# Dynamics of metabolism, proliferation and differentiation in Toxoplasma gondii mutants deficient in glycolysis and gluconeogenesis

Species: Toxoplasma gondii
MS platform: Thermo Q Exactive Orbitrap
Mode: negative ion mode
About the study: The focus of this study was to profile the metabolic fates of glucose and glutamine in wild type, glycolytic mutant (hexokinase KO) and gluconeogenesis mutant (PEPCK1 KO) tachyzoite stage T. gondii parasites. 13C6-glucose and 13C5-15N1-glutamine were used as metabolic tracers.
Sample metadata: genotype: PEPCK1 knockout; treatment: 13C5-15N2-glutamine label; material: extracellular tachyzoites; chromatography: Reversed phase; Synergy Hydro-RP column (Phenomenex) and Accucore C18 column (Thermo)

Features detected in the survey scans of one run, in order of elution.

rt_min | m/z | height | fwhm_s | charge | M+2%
16.35 | 321.210 | 8.3e4 | 2 | - | -
16.35 | 624.953 | 6.7e4 | 3 | - | -
16.35 | 820.563 | 6.1e4 | 4 | - | -
16.35 | 221.081 | 8.1e4 | 2 | - | -
16.35 | 330.979 | 7.7e4 | 3 | - | -
16.35 | 788.417 | 7.0e4 | 3 | - | -
16.35 | 619.327 | 6.7e4 | 3 | - | -
16.35 | 227.092 | 6.7e4 | 13 | - | -
16.35 | 125.059 | 6.6e4 | 5 | - | -
16.36 | 647.320 | 8.5e4 | 3 | - | -
16.36 | 709.609 | 6.3e4 | 3 | - | -
16.36 | 557.260 | 6.3e4 | 2 | - | -
16.36 | 717.471 | 1.6e5 | 2 | - | -
16.36 | 463.354 | 1.5e5 | 3 | - | -
16.36 | 692.620 | 1.4e5 | 4 | - | -
16.36 | 817.450 | 1.1e5 | 3 | - | -
16.36 | 756.479 | 1.0e5 | 5 | - | -
16.36 | 366.143 | 9.1e4 | 4 | - | -
16.36 | 829.454 | 8.2e4 | 2 | - | -
16.36 | 134.048 | 6.9e4 | 2 | - | -
16.37 | 745.555 | 1.2e5 | 3 | - | -
16.37 | 430.973 | 6.3e4 | 3 | - | -
16.38 | 860.694 | 9.9e4 | 1 | - | -
16.38 | 521.327 | 8.4e4 | 2 | - | -
16.38 | 447.255 | 7.7e4 | 3 | - | -
16.38 | 848.649 | 7.2e4 | 4 | - | -
16.38 | 215.164 | 6.2e4 | 3 | - | -
16.39 | 695.392 | 1.5e5 | 1 | - | -
16.39 | 809.505 | 1.2e5 | 5 | - | -
16.39 | 572.327 | 1.1e5 | 4 | - | -
16.39 | 800.495 | 1.1e5 | 1 | - | -
16.39 | 246.055 | 7.9e4 | 2 | - | -
16.39 | 746.451 | 7.6e4 | 4 | - | -
16.39 | 629.405 | 6.9e4 | 8 | - | -
16.39 | 646.330 | 6.9e4 | 2 | - | -
16.39 | 794.547 | 6.6e4 | 2 | - | -
16.39 | 696.448 | 6.4e4 | 3 | - | -
16.39 | 624.347 | 6.2e4 | 3 | - | -
16.39 | 844.946 | 1.1e5 | 10 | - | -
16.39 | 158.900 | 1.0e5 | 3 | - | -
16.39 | 831.659 | 7.8e4 | 4 | - | -
16.39 | 185.044 | 7.2e4 | 8 | - | -
16.39 | 782.493 | 6.9e4 | 2 | - | -
16.39 | 152.034 | 6.5e4 | 2 | - | -
16.39 | 666.059 | 6.3e4 | 2 | - | -
16.39 | 194.988 | 1.7e5 | 9 | - | -
16.39 | 295.137 | 1.2e5 | 3 | - | -
16.39 | 277.059 | 7.2e4 | 2 | - | -
16.39 | 330.979 | 6.5e4 | 2 | - | -
16.39 | 677.495 | 6.1e4 | 5 | - | -
16.40 | 213.014 | 1.1e5 | 2 | - | -
16.40 | 396.184 | 6.6e4 | 5 | - | -
16.40 | 805.578 | 1.4e5 | 2 | - | -
16.40 | 692.458 | 8.4e4 | 4 | - | -
16.40 | 692.514 | 7.3e4 | 1 | - | -
16.40 | 839.484 | 7.1e4 | 3 | - | -
16.40 | 630.958 | 6.8e4 | 2 | - | -
16.40 | 746.504 | 6.8e4 | 4 | - | -
16.40 | 495.973 | 6.8e4 | 6 | - | -
16.40 | 374.906 | 6.1e4 | 2 | - | -
16.41 | 623.344 | 1.2e5 | 7 | - | -
16.41 | 556.258 | 1.2e5 | 5 | - | -
16.41 | 224.803 | 1.1e5 | 3 | - | -
16.41 | 310.156 | 9.8e4 | 3 | - | -
16.41 | 719.534 | 9.4e4 | 5 | - | -
16.41 | 179.034 | 1.4e5 | 11 | - | -
16.41 | 134.046 | 1.1e5 | 2 | - | -
16.41 | 219.087 | 1.0e5 | 1 | - | -
16.41 | 387.114 | 8.3e4 | 2 | - | -
16.41 | 381.152 | 7.9e4 | 4 | - | -
16.41 | 439.111 | 7.1e4 | 6 | - | -
16.41 | 197.044 | 6.8e4 | 2 | - | -
16.41 | 657.436 | 6.8e4 | 2 | - | -
16.42 | 804.437 | 6.4e4 | 2 | - | -
16.42 | 284.114 | 8.1e4 | 5 | - | -
16.43 | 229.180 | 7.8e4 | 9 | - | -
16.43 | 125.059 | 9.9e4 | 2 | - | -
16.43 | 205.050 | 6.1e4 | 2 | - | -
16.44 | 831.594 | 1.3e5 | 3 | - | -
16.44 | 212.998 | 6.9e4 | 3 | - | -
16.44 | 696.393 | 6.7e4 | 3 | - | -
16.44 | 744.394 | 6.0e4 | 2 | - | -
16.44 | 620.376 | 8.4e4 | 3 | - | -
16.44 | 243.160 | 8.3e4 | 3 | - | -
16.44 | 241.107 | 7.1e4 | 4 | - | -
16.44 | 197.962 | 6.1e4 | 3 | - | -
16.44 | 609.328 | 6.0e4 | 3 | - | -
16.45 | 154.013 | 1.1e5 | 7 | - | -
16.45 | 419.170 | 7.1e4 | 2 | - | -
16.45 | 253.144 | 6.9e4 | 2 | - | -
16.45 | 130.049 | 6.5e4 | 2 | - | -
16.45 | 111.044 | 6.3e4 | 5 | - | -
16.45 | 189.076 | 6.1e4 | 3 | - | -
16.45 | 146.965 | 1.9e5 | 12 | - | -
16.45 | 212.910 | 9.4e4 | 1 | - | -
16.45 | 619.326 | 6.7e4 | 2 | - | -
16.45 | 370.242 | 6.1e4 | 7 | - | -
16.46 | 171.830 | 1.2e5 | 2 | - | -
16.46 | 521.329 | 1.0e5 | 6 | - | -
16.46 | 822.578 | 1.0e5 | 2 | - | -
16.46 | 169.024 | 7.9e4 | 4 | - | -
16.46 | 139.002 | 7.6e4 | 5 | - | -
16.46 | 817.451 | 7.4e4 | 2 | - | -
16.46 | 830.455 | 7.0e4 | 10 | - | -
16.46 | 754.492 | 6.7e4 | 5 | - | -
16.46 | 885.548 | 6.4e4 | 2 | - | -
16.46 | 220.146 | 7.1e4 | 5 | - | -
16.47 | 719.533 | 8.0e4 | 3 | - | -
16.47 | 448.146 | 7.5e4 | 5 | - | -
16.47 | 800.497 | 6.7e4 | 2 | - | -
16.47 | 684.589 | 8.3e4 | 4 | - | -
16.47 | 374.132 | 8.0e4 | 3 | - | -
16.47 | 848.650 | 7.9e4 | 3 | 1 | -
16.47 | 196.900 | 7.8e4 | 2 | - | -
16.47 | 104.952 | 9.1e4 | 9 | - | -
16.47 | 312.254 | 8.3e4 | 2 | - | -
16.47 | 794.547 | 7.1e4 | 1 | - | -
16.47 | 184.915 | 6.7e4 | 6 | - | -
16.47 | 146.907 | 6.3e4 | 6 | - | -
16.47 | 357.108 | 6.1e4 | 7 | - | -
16.48 | 202.964 | 2.2e5 | 6 | - | -
16.48 | 257.175 | 2.0e5 | 14 | - | -
16.48 | 181.939 | 8.8e4 | 2 | - | -
16.48 | 213.015 | 8.8e4 | 3 | - | -
16.48 | 505.340 | 7.7e4 | 3 | - | -
16.48 | 130.991 | 7.6e4 | 2 | - | -
16.48 | 775.484 | 7.0e4 | 8 | 1 | -
16.48 | 109.998 | 6.9e4 | 2 | - | -
16.48 | 128.042 | 6.8e4 | 6 | - | -
16.48 | 769.510 | 1.2e5 | 5 | - | -
16.48 | 796.511 | 1.0e5 | 5 | 1 | -
16.48 | 225.149 | 7.2e4 | 2 | - | -
16.49 | 255.232 | 8.4e4 | 6 | - | -
16.49 | 657.578 | 7.0e4 | 8 | - | -
16.49 | 677.495 | 6.9e4 | 3 | - | -
16.49 | 765.503 | 6.4e4 | 3 | - | -
16.49 | 182.008 | 6.2e4 | 2 | - | -
16.49 | 294.180 | 1.2e5 | 2 | - | -
16.49 | 197.026 | 6.6e4 | 3 | - | -
16.49 | 277.059 | 6.5e4 | 6 | - | -
16.50 | 323.132 | 2.9e5 | 2 | - | -
16.50 | 247.118 | 2.3e5 | 2 | - | -
16.50 | 233.102 | 1.4e5 | 5 | - | -
16.50 | 215.075 | 1.3e5 | 1 | - | -
16.50 | 556.258 | 1.2e5 | 4 | 1 | -
16.50 | 229.107 | 1.0e5 | 3 | - | -
16.50 | 177.018 | 1.0e5 | 2 | - | -
16.50 | 186.112 | 1.0e5 | 1 | - | -
16.50 | 191.034 | 8.7e4 | 3 | - | -
16.50 | 353.163 | 8.2e4 | 3 | - | -
16.50 | 160.068 | 6.6e4 | 2 | - | -
16.50 | 239.092 | 6.1e4 | 3 | - | -
16.50 | 269.139 | 7.4e4 | 2 | - | -
16.51 | 241.107 | 7.7e4 | 3 | - | -
16.51 | 447.256 | 6.3e4 | 2 | - | -
16.51 | 195.065 | 1.3e5 | 2 | - | -
16.51 | 173.044 | 7.4e4 | 2 | - | -
16.51 | 545.969 | 7.2e4 | 4 | - | -
16.51 | 641.384 | 1.3e5 | 5 | - | -
16.51 | 831.595 | 1.1e5 | 1 | - | -
16.51 | 994.937 | 8.3e4 | 5 | - | -
16.51 | 746.450 | 7.3e4 | 2 | - | -
16.51 | 205.050 | 6.0e4 | 4 | - | -
16.52 | 748.520 | 1.4e5 | 3 | - | -
16.52 | 141.922 | 1.3e5 | 30 | - | -
16.52 | 673.428 | 6.9e4 | 2 | - | -
16.52 | 800.497 | 6.9e4 | 6 | - | -
16.52 | 366.143 | 6.6e4 | 3 | - | -
16.52 | 619.327 | 6.4e4 | 4 | - | -
16.52 | 134.048 | 6.3e4 | 11 | - | -
16.52 | 829.453 | 7.5e4 | 2 | - | -
16.53 | 647.320 | 7.4e4 | 2 | - | -
16.53 | 133.922 | 1.1e5 | 2 | - | -
16.53 | 719.534 | 9.3e4 | 3 | - | -
16.53 | 571.289 | 8.2e4 | 9 | - | -
16.53 | 404.150 | 8.2e4 | 2 | - | -
16.53 | 216.853 | 7.7e4 | 9 | - | -
16.53 | 256.059 | 7.1e4 | 7 | - | -
16.53 | 595.967 | 6.7e4 | 7 | - | -
16.53 | 522.283 | 6.2e4 | 2 | - | -
16.54 | 757.557 | 1.8e5 | 4 | - | -
16.54 | 745.556 | 1.5e5 | 5 | - | -
16.54 | 338.270 | 1.2e5 | 4 | - | -
16.54 | 184.933 | 1.5e5 | 8 | - | -
16.54 | 787.524 | 1.4e5 | 3 | - | -
16.54 | 787.484 | 1.0e5 | 2 | - | -
16.54 | 451.086 | 8.9e4 | 4 | - | -
16.54 | 383.143 | 8.0e4 | 3 | - | -
16.54 | 856.607 | 7.8e4 | 2 | - | -
16.54 | 396.184 | 7.5e4 | 4 | - | -
16.55 | 162.981 | 7.0e4 | 3 | - | -
16.55 | 690.603 | 9.0e4 | 2 | - | -
16.55 | 221.081 | 8.1e4 | 3 | - | -
16.55 | 693.623 | 6.6e4 | 2 | - | -
16.55 | 112.998 | 6.4e4 | 10 | - | -
16.55 | 692.458 | 6.1e4 | 2 | - | -
16.56 | 244.985 | 2.2e5 | 72 | - | -
16.56 | 197.026 | 6.0e4 | 4 | - | -
16.56 | 161.044 | 1.3e5 | 3 | - | -
16.56 | 247.809 | 1.2e5 | 4 | - | -
